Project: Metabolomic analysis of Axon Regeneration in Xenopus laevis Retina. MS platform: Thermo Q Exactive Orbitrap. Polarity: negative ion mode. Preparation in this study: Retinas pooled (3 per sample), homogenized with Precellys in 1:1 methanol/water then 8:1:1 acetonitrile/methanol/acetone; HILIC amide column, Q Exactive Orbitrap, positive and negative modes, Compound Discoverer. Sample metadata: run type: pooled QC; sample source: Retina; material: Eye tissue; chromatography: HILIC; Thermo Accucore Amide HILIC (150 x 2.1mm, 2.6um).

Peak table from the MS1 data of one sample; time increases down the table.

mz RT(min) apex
235.9260 3.40 1.8e4
155.9697 3.40 1.7e4
284.0811 3.40 1.6e4
287.0782 3.40 1.6e4
383.1576 3.40 1.5e4
153.9913 3.40 1.5e4
224.8267 3.40 1.5e4
222.8296 3.40 1.4e4
270.0655 3.40 1.4e4
300.0315 3.40 1.2e4
118.0036 3.40 1.2e4
318.0874 3.40 1.1e4
209.0614 3.40 9.8e3
178.8797 3.40 9.3e3
259.0013 3.40 9.2e3
138.0046 3.40 9.1e3
202.8021 3.40 8.4e3
419.2206 3.40 8.3e3
252.0144 3.40 7.6e3
141.8671 3.40 7.4e3
368.0844 3.40 6.1e3
146.9075 3.40 5.7e3
308.1715 3.40 5.4e3
131.9893 3.40 5.3e3
169.8734 3.40 5.3e3
195.0505 3.40 4.9e3
272.0625 3.40 4.6e3
87.7223 3.40 4.6e3
245.7928 3.40 4.4e3
332.1233 3.40 4.4e3
312.9732 3.41 7.1e3
226.8238 3.41 4.4e3
259.8165 3.43 1.6e4
128.9586 3.45 4.7e4
255.8223 3.45 3.5e4
203.7987 3.45 2.2e4
219.0906 3.45 1.7e4
392.1928 3.45 1.5e4
293.0896 3.45 1.5e4
114.9887 3.45 1.4e4
239.7603 3.45 1.4e4
218.8170 3.45 1.2e4
91.0256 3.45 1.2e4
316.9482 3.45 1.1e4
142.8957 3.45 1.1e4
263.1153 3.45 9.4e3
179.9022 3.45 9.1e3
91.0121 3.45 9.1e3
192.0509 3.45 6.5e3
146.9651 3.45 6.3e3
245.7525 3.45 5.9e3
172.1004 3.45 5.8e3
257.0468 3.45 5.7e3
190.0036 3.45 5.5e3
131.0353 3.45 5.4e3
191.9309 3.45 5.1e3
248.8872 3.45 4.2e3
436.0718 3.45 4.2e3
405.2049 3.45 4.1e3
159.9936 3.47 7.5e3
87.7217 3.47 6.7e3
247.1283 3.47 6.7e3
179.8407 3.47 6.6e3
226.9783 3.47 5.4e3
518.0748 3.47 4.5e3
105.0182 3.48 5.0e4
107.9927 3.48 4.9e4
91.0040 3.48 3.4e4
137.0081 3.48 3.4e4
102.9557 3.48 1.5e4
130.9557 3.48 9.8e3
249.0994 3.48 8.8e3
90.9988 3.48 7.4e3
222.8112 3.48 5.9e3
789.4678 3.48 5.7e3
87.7193 3.48 5.1e3
172.9406 3.48 4.5e3
158.9778 3.48 4.1e3
205.8393 3.50 7.1e4
207.8364 3.50 6.9e4
93.0067 3.50 6.6e4
257.0530 3.50 5.3e4
180.8991 3.50 4.7e4
91.0041 3.50 4.6e4
170.8702 3.50 4.3e4
189.9311 3.50 3.1e4
137.0074 3.50 2.2e4
209.8335 3.50 2.2e4
305.9636 3.50 2.0e4
91.0046 3.50 1.9e4
219.8551 3.50 1.4e4
220.8141 3.50 1.4e4
277.1309 3.50 1.3e4
221.8523 3.50 1.3e4
243.7553 3.50 1.3e4
129.9748 3.50 1.2e4
204.9437 3.50 1.2e4
275.8244 3.50 1.0e4
112.9816 3.50 1.0e4
382.1639 3.50 9.3e3
223.8494 3.50 7.0e3
254.0123 3.50 5.6e3
177.8441 3.50 5.3e3
87.7229 3.50 5.0e3
215.7996 3.50 5.0e3
299.0999 3.50 4.4e3
214.8797 3.52 1.5e4
231.0710 3.52 6.0e3
165.8358 3.52 4.1e3
174.0941 3.54 5.5e4
178.8149 3.54 5.1e4
172.0904 3.54 5.0e4
156.0560 3.54 5.0e4
158.8460 3.54 4.5e4
144.9909 3.54 4.0e4
176.8167 3.54 3.7e4
125.8992 3.54 3.4e4
157.8704 3.54 3.3e4
146.9378 3.54 3.3e4
125.8981 3.54 2.5e4
159.8687 3.54 2.3e4
166.8325 3.54 2.2e4
206.0125 3.54 2.0e4
191.8546 3.54 1.9e4
307.9609 3.54 1.6e4
172.0646 3.54 1.6e4
185.8652 3.54 1.5e4
227.7936 3.54 1.5e4
128.9320 3.54 1.5e4
236.0959 3.54 1.3e4
172.1476 3.54 1.3e4
180.8116 3.54 1.2e4
127.8963 3.54 1.2e4
213.8026 3.54 1.1e4
211.8056 3.54 9.2e3
188.9326 3.54 9.1e3
172.1103 3.54 8.9e3
287.1517 3.54 8.8e3
329.1316 3.54 7.6e3
339.2333 3.54 7.3e3
182.8100 3.54 7.1e3
197.8893 3.54 7.0e3
309.9585 3.54 6.9e3
180.9888 3.54 6.9e3
172.1009 3.54 6.6e3
144.8940 3.54 6.5e3
172.0661 3.54 6.3e3
252.1088 3.54 6.3e3
131.0352 3.54 6.0e3
128.8771 3.54 5.7e3
288.0881 3.54 5.4e3
174.8642 3.54 5.1e3
159.8780 3.54 5.1e3
240.8553 3.54 5.0e3
87.7257 3.54 4.7e3
157.8623 3.54 4.7e3
157.8716 3.61 7.4e4
107.9927 3.61 2.5e4
298.0967 3.61 2.3e4
293.1762 3.61 1.5e4
230.0071 3.61 9.5e3
325.1847 3.61 8.3e3
259.9631 3.61 6.8e3
157.0593 3.61 6.0e3
144.8928 3.61 5.7e3
149.0098 3.61 5.5e3
227.1301 3.61 4.7e3
302.0917 3.61 4.1e3
144.9909 3.62 3.2e4
498.2633 3.62 1.2e4
500.2790 3.62 1.0e4
638.2721 3.62 4.5e3
80.9728 3.64 5.7e3
526.2848 3.66 4.4e3
139.0010 3.68 1.9e4
138.8592 3.69 7.8e4
164.8354 3.69 7.0e4
123.9010 3.69 6.9e4
135.9700 3.69 3.4e4
128.9586 3.69 3.3e4
189.9310 3.69 2.7e4
94.9796 3.69 2.1e4
180.9725 3.69 1.8e4
114.0163 3.69 1.5e4
268.0765 3.69 1.5e4
118.0135 3.69 1.5e4
321.1030 3.69 1.4e4
142.8957 3.69 1.3e4
135.0749 3.69 1.3e4
180.8129 3.69 8.5e3
594.3228 3.69 7.1e3
150.0023 3.69 6.4e3
232.9317 3.69 4.6e3
172.0842 3.71 6.5e4
231.9316 3.71 4.8e4
105.0182 3.71 4.5e4
245.9474 3.71 2.2e4
264.1357 3.71 1.5e4
248.9606 3.71 1.2e4
129.0547 3.71 8.7e3
